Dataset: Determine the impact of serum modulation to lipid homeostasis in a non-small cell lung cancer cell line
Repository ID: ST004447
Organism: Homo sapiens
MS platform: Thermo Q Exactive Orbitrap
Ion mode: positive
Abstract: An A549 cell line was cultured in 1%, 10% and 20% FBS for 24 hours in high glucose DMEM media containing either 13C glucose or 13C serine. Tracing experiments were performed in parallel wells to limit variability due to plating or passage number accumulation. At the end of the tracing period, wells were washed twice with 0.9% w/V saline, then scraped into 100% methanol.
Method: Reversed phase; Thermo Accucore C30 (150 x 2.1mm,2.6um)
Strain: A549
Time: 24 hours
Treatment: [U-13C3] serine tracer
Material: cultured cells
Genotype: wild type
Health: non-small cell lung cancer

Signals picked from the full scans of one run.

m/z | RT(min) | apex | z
469.220 | 2.48 | 1.2e5 | -
391.252 | 2.48 | 1.1e5 | -
508.311 | 2.48 | 1.1e5 | -
402.248 | 2.49 | 4.4e5 | -
476.285 | 2.49 | 4.3e5 | -
364.233 | 2.49 | 3.7e5 | -
434.275 | 2.49 | 3.2e5 | -
334.222 | 2.49 | 3.1e5 | -
400.145 | 2.49 | 1.7e5 | -
413.193 | 2.49 | 1.6e5 | -
383.183 | 2.49 | 1.4e5 | -
481.220 | 2.49 | 1.3e5 | -
527.225 | 2.49 | 1.2e5 | -
342.103 | 2.49 | 1.1e5 | -
253.143 | 2.49 | 1.1e5 | -
555.257 | 2.49 | 1.1e5 | -
331.190 | 2.49 | 1.1e5 | -
313.201 | 2.49 | 1.1e5 | -
513.246 | 2.49 | 1.0e5 | -
357.167 | 2.49 | 9.2e4 | -
409.198 | 2.49 | 8.6e4 | -
353.172 | 2.49 | 8.5e4 | -
427.209 | 2.49 | 8.2e4 | -
441.188 | 2.50 | 4.5e5 | -
399.178 | 2.50 | 3.7e5 | -
374.253 | 2.50 | 2.5e5 | -
425.193 | 2.50 | 2.3e5 | -
423.178 | 2.50 | 2.0e5 | -
452.249 | 2.50 | 1.9e5 | -
311.185 | 2.50 | 1.6e5 | -
513.210 | 2.50 | 1.6e5 | -
473.214 | 2.50 | 1.4e5 | -
529.241 | 2.50 | 1.1e5 | -
428.264 | 2.50 | 1.1e5 | -
358.258 | 2.50 | 9.0e4 | -
407.240 | 2.50 | 8.5e4 | -
548.343 | 2.50 | 8.5e4 | -
386.253 | 2.51 | 2.1e5 | -
458.274 | 2.51 | 1.5e5 | -
515.225 | 2.51 | 1.4e5 | -
400.269 | 2.51 | 1.4e5 | -
492.316 | 2.51 | 1.2e5 | -
288.217 | 2.51 | 8.9e4 | -
420.259 | 2.52 | 4.5e5 | -
377.262 | 2.52 | 1.0e5 | -
339.157 | 2.52 | 9.9e4 | -
497.215 | 2.53 | 2.0e5 | -
430.280 | 2.53 | 1.8e5 | -
436.290 | 2.53 | 8.4e4 | -
404.264 | 2.54 | 3.9e5 | -
478.301 | 2.54 | 1.5e5 | -
422.274 | 2.54 | 1.3e5 | -
439.209 | 2.54 | 1.3e5 | -
253.180 | 2.54 | 1.0e5 | -
351.156 | 2.54 | 9.6e4 | -
571.251 | 2.54 | 9.4e4 | -
486.306 | 2.54 | 8.9e4 | -
460.290 | 2.55 | 2.5e5 | -
379.215 | 2.55 | 2.5e5 | -
418.279 | 2.55 | 2.2e5 | -
464.285 | 2.55 | 2.0e5 | -
392.264 | 2.55 | 1.4e5 | -
327.216 | 2.55 | 8.4e4 | -
406.243 | 2.57 | 5.8e5 | -
437.193 | 2.57 | 1.4e5 | -
472.290 | 2.57 | 1.3e5 | -
483.235 | 2.57 | 8.6e4 | -
442.280 | 2.57 | 8.4e4 | -
495.235 | 2.57 | 8.2e4 | -
516.316 | 2.58 | 1.1e5 | -
376.268 | 2.58 | 9.3e4 | -
362.253 | 2.59 | 1.6e5 | -
474.306 | 2.59 | 1.5e5 | -
444.295 | 2.59 | 1.2e5 | -
390.248 | 2.60 | 5.5e5 | -
376.259 | 2.60 | 5.3e5 | -
393.286 | 2.60 | 2.6e5 | -
344.243 | 2.60 | 1.6e5 | -
534.327 | 2.60 | 1.4e5 | -
504.317 | 2.60 | 1.4e5 | -
332.243 | 2.60 | 1.4e5 | -
462.306 | 2.60 | 1.3e5 | -
532.311 | 2.60 | 1.2e5 | -
253.144 | 2.60 | 8.8e4 | -
448.290 | 2.61 | 2.0e5 | -
492.280 | 2.62 | 3.1e5 | -
325.200 | 2.62 | 2.0e5 | -
388.269 | 2.63 | 2.0e5 | -
520.311 | 2.63 | 1.4e5 | -
432.295 | 2.63 | 1.2e5 | -
414.285 | 2.63 | 8.3e4 | -
309.206 | 2.63 | 8.3e4 | -
406.280 | 2.66 | 1.3e5 | -
518.332 | 2.67 | 1.0e5 | -
285.290 | 2.70 | 6.1e5 | -
488.322 | 2.70 | 9.6e4 | -
402.285 | 2.71 | 1.2e5 | -
346.259 | 2.71 | 9.1e4 | -
446.311 | 2.76 | 8.6e4 | -
240.232 | 2.80 | 3.1e5 | 1
301.285 | 2.81 | 3.0e5 | -
286.293 | 2.82 | 9.8e4 | -
230.248 | 2.87 | 4.4e5 | -
343.295 | 2.87 | 2.5e5 | -
295.227 | 2.88 | 9.7e4 | -
306.306 | 3.03 | 1.1e5 | -
297.242 | 3.10 | 8.5e4 | -
279.232 | 3.11 | 9.0e4 | -
372.311 | 3.40 | 9.1e4 | 1
313.321 | 3.48 | 1.3e5 | -
315.195 | 3.54 | 8.4e4 | -
267.172 | 3.58 | 6.7e5 | 1
312.230 | 3.58 | 9.7e4 | -
399.250 | 3.62 | 1.8e5 | -
268.263 | 3.64 | 1.8e5 | -
371.326 | 3.65 | 2.8e5 | -
279.159 | 3.69 | 1.9e5 | 1
324.217 | 3.70 | 8.6e4 | -
329.316 | 3.77 | 1.1e5 | 1
468.308 | 3.87 | 1.2e5 | -
258.279 | 4.03 | 9.3e4 | -
264.253 | 4.13 | 1.7e5 | -
247.227 | 4.15 | 1.8e5 | -
334.337 | 4.17 | 8.4e4 | -
494.324 | 4.21 | 2.0e5 | -
292.284 | 4.28 | 1.0e5 | -
544.340 | 4.38 | 1.5e5 | -
522.319 | 4.38 | 9.7e4 | -
307.333 | 4.39 | 2.0e5 | -
289.323 | 4.41 | 2.9e5 | -
502.293 | 4.49 | 4.6e5 | -
572.334 | 4.56 | 1.3e5 | 1
503.296 | 4.62 | 1.2e5 | -
353.130 | 4.76 | 8.7e4 | -
482.324 | 4.76 | 8.4e4 | -
361.235 | 4.78 | 1.1e5 | -
488.359 | 4.80 | 2.2e5 | -
332.201 | 4.80 | 1.0e5 | -
360.232 | 4.83 | 4.1e5 | -
530.288 | 4.84 | 4.8e5 | 1
445.308 | 4.93 | 1.6e5 | -
330.336 | 4.94 | 1.1e5 | -
284.331 | 4.94 | 1.0e5 | -
341.099 | 4.96 | 6.4e5 | -
596.327 | 4.96 | 5.3e5 | 1
645.272 | 4.96 | 2.9e5 | -
413.121 | 4.96 | 2.7e5 | -
271.115 | 4.96 | 1.9e5 | -
343.136 | 4.96 | 8.4e4 | -
309.349 | 5.00 | 2.1e5 | -
410.347 | 5.05 | 8.4e4 | -
322.295 | 5.10 | 8.6e4 | -
397.147 | 5.32 | 3.5e5 | 1
341.099 | 5.32 | 1.8e5 | -
645.272 | 5.32 | 1.2e5 | -
400.342 | 5.36 | 1.3e5 | -
502.316 | 5.95 | 1.5e5 | -
530.347 | 5.96 | 1.4e5 | -
498.346 | 6.00 | 1.5e5 | -
518.322 | 6.00 | 1.4e5 | -
485.289 | 6.04 | 1.3e5 | -
524.334 | 6.05 | 1.5e5 | -
556.442 | 6.11 | 8.9e4 | 1
512.416 | 6.14 | 9.8e4 | 1
468.389 | 6.26 | 1.1e5 | -
360.362 | 6.27 | 5.4e5 | -
424.363 | 6.34 | 1.2e5 | -
361.365 | 6.36 | 1.3e5 | 1
480.308 | 6.36 | 1.2e5 | -
336.310 | 6.47 | 2.6e5 | -
363.310 | 6.47 | 9.9e4 | -
380.337 | 6.49 | 1.4e5 | -
550.350 | 6.57 | 3.1e5 | -
319.284 | 6.61 | 1.9e5 | -
320.315 | 6.78 | 8.5e4 | -
275.258 | 6.79 | 2.1e5 | -
292.284 | 6.81 | 1.9e5 | 1
297.239 | 6.82 | 8.1e4 | -
508.303 | 7.01 | 1.1e5 | -
504.334 | 7.02 | 1.2e5 | -
480.345 | 7.15 | 9.6e4 | -
482.360 | 7.37 | 1.6e5 | 1
438.298 | 7.59 | 9.6e4 | -
330.246 | 7.62 | 2.8e5 | -
510.355 | 7.68 | 1.9e5 | -
358.367 | 7.81 | 1.9e5 | -
474.343 | 7.95 | 1.0e5 | -
473.340 | 8.03 | 4.6e5 | -
428.373 | 8.75 | 1.1e5 | -
430.389 | 8.81 | 1.7e5 | -
270.315 | 9.02 | 4.1e5 | 1
353.341 | 9.04 | 1.2e5 | -
650.438 | 9.29 | 2.4e5 | 1
546.353 | 9.54 | 2.4e5 | -
526.377 | 9.57 | 2.7e5 | 1
676.454 | 9.68 | 8.8e4 | -
540.446 | 9.70 | 9.1e4 | 1
336.325 | 9.74 | 8.3e4 | -
496.420 | 9.83 | 1.0e5 | 1
397.146 | 9.84 | 5.4e5 | 1
